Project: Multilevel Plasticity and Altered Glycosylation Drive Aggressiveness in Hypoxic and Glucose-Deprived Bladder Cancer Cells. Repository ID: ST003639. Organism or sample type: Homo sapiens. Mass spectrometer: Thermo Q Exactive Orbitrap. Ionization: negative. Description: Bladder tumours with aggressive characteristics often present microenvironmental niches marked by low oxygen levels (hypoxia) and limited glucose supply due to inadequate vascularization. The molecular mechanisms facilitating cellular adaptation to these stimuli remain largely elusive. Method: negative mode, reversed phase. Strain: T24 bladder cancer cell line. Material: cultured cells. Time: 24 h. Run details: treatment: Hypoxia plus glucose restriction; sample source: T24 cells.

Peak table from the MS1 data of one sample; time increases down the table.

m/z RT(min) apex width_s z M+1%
390.030 1.29 1.5e5 6 - -
110.024 1.29 1.3e5 5 - -
116.071 1.29 1.2e5 5 - -
195.923 1.29 1.2e5 5 - -
208.954 1.31 5.1e5 8 - -
223.918 1.31 4.3e5 6 - -
254.977 1.31 3.3e5 5 - -
149.003 1.31 2.7e5 6 - -
101.023 1.31 2.6e5 391 - -
226.981 1.31 1.8e5 8 - -
234.956 1.31 1.8e5 5 - -
203.005 1.31 1.7e5 6 - -
198.925 1.31 1.6e5 6 - -
166.969 1.31 1.4e5 6 - -
260.926 1.31 1.4e5 5 - -
283.930 1.31 1.3e5 6 - -
225.916 1.31 1.3e5 12 - -
579.029 1.31 1.2e5 12 - -
224.927 1.31 1.2e5 5 - -
235.973 1.31 1.2e5 6 - -
270.956 1.31 1.0e5 5 - -
315.835 1.31 8.7e4 23 - -
256.937 1.33 1.3e5 6 - -
160.836 1.33 1.2e5 13 - -
318.908 1.33 8.9e4 6 - -
303.084 1.35 5.1e5 7 - -
285.074 1.35 1.6e5 5 - -
71.013 1.35 1.1e5 5 - -
168.875 1.37 1.2e5 71 - -
208.837 1.37 1.2e5 14 - -
174.829 1.37 1.1e5 130 - -
124.885 1.37 1.0e5 67 - -
244.963 1.37 8.1e4 10 - -
130.874 1.40 1.5e5 68 - -
254.854 1.40 9.7e4 20 - -
145.930 1.40 6.4e4 18 - -
222.830 1.42 4.6e5 34 - -
275.881 1.42 2.2e5 43 - -
232.859 1.42 2.0e5 34 - -
264.883 1.42 1.6e5 55 - -
204.864 1.42 1.4e5 45 - -
142.875 1.42 9.2e4 54 - -
171.888 1.42 7.5e4 21 - -
325.863 1.42 6.9e4 34 - -
178.986 1.42 6.3e4 14 - -
268.825 1.42 6.2e4 20 - -
198.075 1.44 3.1e5 10 - -
255.961 1.44 1.8e5 10 - -
250.017 1.44 1.7e5 7 - -
267.987 1.44 1.3e5 7 - -
344.006 1.44 1.0e5 5 - -
327.990 1.44 7.2e4 7 - -
260.046 1.46 4.2e5 8 - -
265.990 1.46 4.1e5 10 - -
303.051 1.46 3.8e5 7 - -
204.994 1.46 2.8e5 8 - -
206.915 1.46 2.4e5 7 - -
330.070 1.46 2.1e5 4 - -
275.011 1.46 2.0e5 7 - -
335.062 1.46 1.6e5 5 - -
365.052 1.46 1.5e5 7 - -
275.022 1.46 1.4e5 8 - -
257.958 1.46 1.2e5 9 - -
218.062 1.46 1.1e5 9 - -
244.068 1.46 1.1e5 13 - -
293.009 1.46 1.0e5 8 - -
174.978 1.46 9.8e4 5 - -
99.008 1.46 8.0e4 105 - -
282.980 1.46 7.1e4 8 - -
312.096 1.48 3.3e5 5 - -
216.944 1.48 2.9e5 7 - -
200.972 1.48 1.8e5 8 - -
234.856 1.53 1.2e5 30 - -
302.827 1.55 6.4e4 20 - -
164.934 1.55 5.9e4 37 - -
278.854 1.57 1.7e5 245 - -
181.900 1.57 9.8e4 35 - -
160.830 1.57 8.6e4 11 - -
178.986 1.57 7.9e4 7 - -
162.827 1.57 7.4e4 11 - -
257.882 1.57 6.5e4 24 - -
208.917 1.59 2.0e5 90 - -
150.946 1.59 1.4e5 56 - -
196.944 1.59 1.2e5 203 - -
226.966 1.59 8.6e4 37 - -
189.843 1.59 7.4e4 11 - -
247.924 1.59 6.4e4 17 - -
247.885 1.59 5.6e4 8 - -
246.849 1.59 5.5e4 34 - -
226.928 1.62 3.4e5 56 - -
178.990 1.62 1.5e5 20 - -
174.968 1.62 8.2e4 8 - -
262.922 1.62 7.8e4 57 - -
270.913 1.62 7.3e4 18 - -
237.908 1.62 6.0e4 26 - -
307.891 1.62 5.5e4 8 - -
179.903 1.64 2.8e5 60 - -
252.997 1.64 1.4e5 22 - -
184.934 1.64 1.3e5 186 - -
238.859 1.64 1.3e5 62 - -
318.799 1.64 8.8e4 35 - -
218.931 1.64 7.8e4 35 - -
187.854 1.64 7.6e4 38 - -
315.805 1.64 6.8e4 24 - -
296.831 1.64 6.6e4 32 - -
165.939 1.64 4.9e4 9 - -
225.002 1.66 3.8e5 20 - -
87.924 1.66 2.0e5 249 - -
281.856 1.66 1.9e5 51 - -
178.964 1.66 1.4e5 14 - -
187.847 1.66 1.2e5 13 - -
295.906 1.66 1.1e5 81 - -
257.920 1.66 8.4e4 35 - -
174.943 1.66 8.3e4 11 - -
290.805 1.66 8.0e4 33 - -
134.914 1.66 7.4e4 50 - -
187.870 1.66 6.7e4 35 - -
150.972 1.66 6.3e4 7 - -
96.963 1.66 5.8e4 7 - -
240.830 1.66 5.8e4 18 - -
229.875 1.68 5.7e5 51 - -
291.885 1.68 4.5e5 37 - -
196.885 1.68 4.5e5 41 - -
297.828 1.68 3.7e5 42 - -
161.925 1.68 2.5e5 75 - -
205.936 1.68 2.3e5 39 - -
231.872 1.68 2.2e5 50 - -
163.941 1.68 2.1e5 73 - -
267.911 1.68 2.1e5 74 - -
306.860 1.68 1.7e5 78 - -
289.797 1.68 1.3e5 37 - -
156.939 1.68 1.2e5 208 - -
305.862 1.68 1.2e5 71 - -
135.946 1.68 1.1e5 37 - -
279.862 1.68 1.1e5 35 - -
263.890 1.68 9.8e4 62 - -
245.971 1.68 9.6e4 52 - -
178.968 1.68 9.6e4 51 - -
359.872 1.68 9.4e4 35 - -
198.936 1.68 8.8e4 64 - -
317.823 1.68 8.7e4 24 - -
187.852 1.68 8.6e4 134 - -
240.856 1.68 8.2e4 46 - -
378.846 1.68 7.4e4 34 - -
195.898 1.68 7.2e4 32 - -
185.939 1.68 5.8e4 8 - -
440.817 1.68 5.5e4 8 - -
214.892 1.70 1.8e5 76 - -
306.774 1.70 1.5e5 34 - -
299.825 1.70 1.1e5 37 - -
178.993 1.70 8.6e4 8 - -
316.825 1.70 7.9e4 37 - -
264.874 1.70 7.7e4 34 - -
283.852 1.70 5.9e4 11 - -
194.899 1.70 5.3e4 20 - -
232.060 1.73 4.8e5 5 - -
299.974 1.73 3.6e5 5 - -
131.034 1.73 2.5e5 7 - -
129.019 1.73 1.2e5 37 - -
252.830 1.73 8.5e4 29 - -
277.878 1.73 7.2e4 37 - -
190.051 1.75 2.6e5 5 - -
207.078 1.75 2.6e5 5 - -
289.887 1.75 1.1e5 110 - -
187.942 1.75 6.8e4 30 - -
357.090 1.77 1.9e5 5 - -
285.910 1.77 1.6e5 83 - -
405.865 1.77 5.8e4 18 - -
375.845 1.79 9.5e4 37 - -
376.814 1.79 8.6e4 25 - -
163.872 1.79 6.8e4 14 - -
117.055 1.81 2.3e5 34 - -
314.819 1.81 9.9e4 28 - -
148.967 1.81 6.3e4 11 - -
174.963 1.81 6.1e4 21 - -
180.913 1.83 1.4e5 304 - -
137.909 1.83 9.1e4 37 - -
328.886 1.83 6.9e4 8 - -
169.087 1.83 6.4e4 22 - -
216.884 1.83 6.2e4 17 - -
165.940 1.83 5.2e4 5 - -
123.946 1.86 2.6e5 293 - -
294.887 1.86 1.3e5 30 - -
256.894 1.86 9.7e4 34 - -
456.789 1.86 9.4e4 26 - -
246.927 1.86 7.2e4 55 - -
297.839 1.88 1.3e5 35 - -
342.825 1.88 1.3e5 35 - -
245.115 1.88 1.2e5 8 - -
327.849 1.88 1.2e5 30 - -
242.901 1.88 1.0e5 38 - -
372.903 1.88 1.0e5 26 - -
290.862 1.88 8.0e4 24 - -
326.844 1.88 7.4e4 22 - -
152.895 1.88 7.0e4 35 - -
441.792 1.88 6.8e4 11 - -
329.846 1.88 6.5e4 21 - -
230.883 1.90 3.7e5 39 - -
224.921 1.90 3.2e5 39 - -
326.853 1.90 1.8e5 144 - -
